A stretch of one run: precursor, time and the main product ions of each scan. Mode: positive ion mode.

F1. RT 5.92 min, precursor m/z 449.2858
53.978=0.12
121.066=0.15
150.936=0.13
188.068=0.13
226.887=0.13
272.168=0.17
282.964=0.12
291.021=0.13
362.862=0.12
449.285=1.00

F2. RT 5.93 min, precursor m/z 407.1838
127.074=0.53
133.063=0.84
172.167=0.37
223.051=0.45
293.129=0.41
321.798=0.38
341.244=0.41
351.178=0.53
360.244=0.46
405.256=1.00

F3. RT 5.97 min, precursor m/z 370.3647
100.111=0.40
106.996=0.07
120.089=0.07
142.159=1.00
143.162=0.24
202.180=0.23
241.150=0.07
283.251=0.07
327.075=0.07
370.370=0.11

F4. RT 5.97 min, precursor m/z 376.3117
102.089=1.00
123.117=0.32
159.088=0.27
197.052=0.28
202.101=0.66
228.864=0.32
311.290=0.97
313.177=0.23
367.800=0.25
368.349=0.64

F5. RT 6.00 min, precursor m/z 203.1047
115.053=0.84
117.070=0.32
128.064=0.46
131.048=1.00
145.063=0.31
146.071=0.60
147.079=0.32
155.059=0.36
160.094=0.44
161.097=0.36

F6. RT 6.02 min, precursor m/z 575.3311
122.082=0.19
207.924=0.19
277.168=0.19
299.161=1.00
300.164=0.36
301.139=0.25
344.784=0.18
407.741=0.18
409.290=0.18
572.492=0.18

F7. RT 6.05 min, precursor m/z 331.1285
105.072=0.56
120.056=1.00
129.991=0.45
177.133=0.44
179.051=0.43
180.902=0.50
211.027=0.41
231.128=0.44
240.143=0.53
329.188=0.47

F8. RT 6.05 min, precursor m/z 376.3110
102.070=0.29
102.090=0.50
133.850=0.36
137.138=0.33
145.057=0.32
184.126=0.34
302.201=0.41
311.292=0.70
312.302=0.62
368.351=1.00

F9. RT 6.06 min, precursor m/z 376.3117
92.041=0.22
102.092=1.00
123.116=0.82
197.049=0.20
232.922=0.22
264.794=0.21
311.292=0.77
312.298=0.39
368.350=0.29
369.348=0.42

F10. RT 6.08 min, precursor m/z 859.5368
164.940=0.20
187.956=0.26
192.066=0.25
311.221=0.21
325.167=0.22
394.314=0.22
404.977=0.22
518.800=0.25
559.942=0.27
859.543=1.00

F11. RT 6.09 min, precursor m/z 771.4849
161.176=0.09
199.083=0.09
219.175=0.12
229.105=0.10
262.090=0.09
394.836=0.09
601.092=0.10
685.385=0.10
694.763=0.09
771.485=1.00

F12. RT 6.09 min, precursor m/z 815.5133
270.971=0.12
271.158=0.13
301.150=0.14
322.849=0.17
347.165=0.13
366.161=0.15
495.800=0.14
706.025=0.12
729.373=0.14
815.503=1.00

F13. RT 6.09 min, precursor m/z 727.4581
133.085=0.13
200.087=0.11
213.114=0.13
284.936=0.12
439.430=0.11
641.326=0.11
685.925=0.12
690.881=0.11
719.628=0.11
727.459=1.00

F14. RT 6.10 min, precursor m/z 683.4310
123.114=0.14
171.070=0.15
195.107=0.15
212.147=0.14
216.096=0.13
525.044=0.12
567.836=0.13
584.201=0.13
680.509=0.12
683.432=1.00

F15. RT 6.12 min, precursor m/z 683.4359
106.889=0.05
155.065=0.07
171.058=0.09
199.087=0.08
357.239=0.05
375.760=0.05
407.179=0.05
502.492=0.05
597.327=0.10
683.437=1.00

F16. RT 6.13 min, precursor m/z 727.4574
112.003=0.05
171.062=0.06
257.129=0.05
281.172=0.07
331.177=0.06
335.124=0.06
480.256=0.07
641.359=0.11
642.394=0.06
727.457=1.00

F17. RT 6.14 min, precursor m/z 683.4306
133.071=0.03
170.087=0.05
199.094=0.04
315.173=0.04
331.174=0.04
418.990=0.03
435.220=0.04
531.791=0.03
597.314=0.06
683.432=1.00

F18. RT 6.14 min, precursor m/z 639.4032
217.057=0.07
297.053=0.08
301.138=0.14
347.169=0.10
361.184=0.11
362.197=0.07
527.248=0.07
553.286=0.11
637.413=0.09
639.403=1.00

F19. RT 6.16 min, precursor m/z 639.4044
186.086=0.03
188.062=0.03
216.099=0.03
244.127=0.04
287.143=0.06
301.140=0.07
302.150=0.04
361.193=0.08
553.297=0.14
639.405=1.00

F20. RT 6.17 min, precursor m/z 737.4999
215.015=0.13
250.930=0.10
290.154=0.09
297.053=0.10
350.235=0.08
430.050=0.11
461.017=0.09
514.317=0.09
531.787=0.08
737.498=1.00

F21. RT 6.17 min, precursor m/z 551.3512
120.054=0.13
171.055=0.12
186.077=0.13
205.035=0.12
215.091=0.13
264.153=0.12
297.060=0.12
324.969=0.12
448.070=0.12
551.352=1.00

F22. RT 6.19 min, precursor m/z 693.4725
216.922=0.05
254.849=0.06
299.229=0.05
302.131=0.09
349.814=0.05
384.331=0.06
418.816=0.06
537.268=0.05
690.833=0.06
693.472=1.00

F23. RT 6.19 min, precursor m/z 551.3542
128.043=0.07
150.108=0.08
156.077=0.07
183.095=0.07
186.082=0.09
215.089=0.11
257.972=0.07
309.906=0.06
465.250=0.08
551.355=1.00

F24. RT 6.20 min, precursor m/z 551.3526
156.073=0.05
199.093=0.06
215.082=0.05
276.119=0.04
320.927=0.05
350.771=0.05
425.227=0.06
465.235=0.06
466.256=0.05
551.352=1.00

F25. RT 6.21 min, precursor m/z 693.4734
264.163=0.92
301.143=0.81
310.183=0.81
366.873=0.83
374.210=0.75
377.246=0.77
414.825=0.67
445.962=0.85
455.945=1.00
674.426=0.69

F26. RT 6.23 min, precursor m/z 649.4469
56.044=0.07
160.984=0.08
284.248=0.08
312.800=0.07
319.168=0.07
379.240=0.07
442.150=0.07
589.142=0.07
647.433=0.07
649.447=1.00

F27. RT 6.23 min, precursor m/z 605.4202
216.992=0.03
255.774=0.03
319.200=0.03
327.197=0.03
406.135=0.04
437.242=0.04
451.752=0.03
457.817=0.04
509.314=0.03
605.422=1.00

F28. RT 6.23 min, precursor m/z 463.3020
102.064=0.21
156.069=0.21
171.067=0.19
180.083=0.17
183.106=0.21
215.079=0.18
291.236=0.22
301.889=0.19
405.229=0.22
463.296=1.00

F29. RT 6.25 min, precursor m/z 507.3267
141.084=0.05
243.121=0.06
261.211=0.05
306.210=0.05
321.209=0.05
350.965=0.05
359.726=0.05
421.224=0.13
505.335=0.07
507.327=1.00

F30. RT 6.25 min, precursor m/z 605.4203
183.063=0.07
222.914=0.07
295.320=0.06
315.193=0.25
316.187=0.09
364.191=0.06
436.938=0.06
470.467=0.06
515.333=0.06
605.423=1.00

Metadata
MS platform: maXis
Preparation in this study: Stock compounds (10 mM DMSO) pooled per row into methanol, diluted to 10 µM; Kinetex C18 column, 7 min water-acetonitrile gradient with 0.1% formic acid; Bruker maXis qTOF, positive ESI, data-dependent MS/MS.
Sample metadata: run type: standard; extract: methanol; dose: 10 µM
Dataset: NIH Pharmacologically Active Library
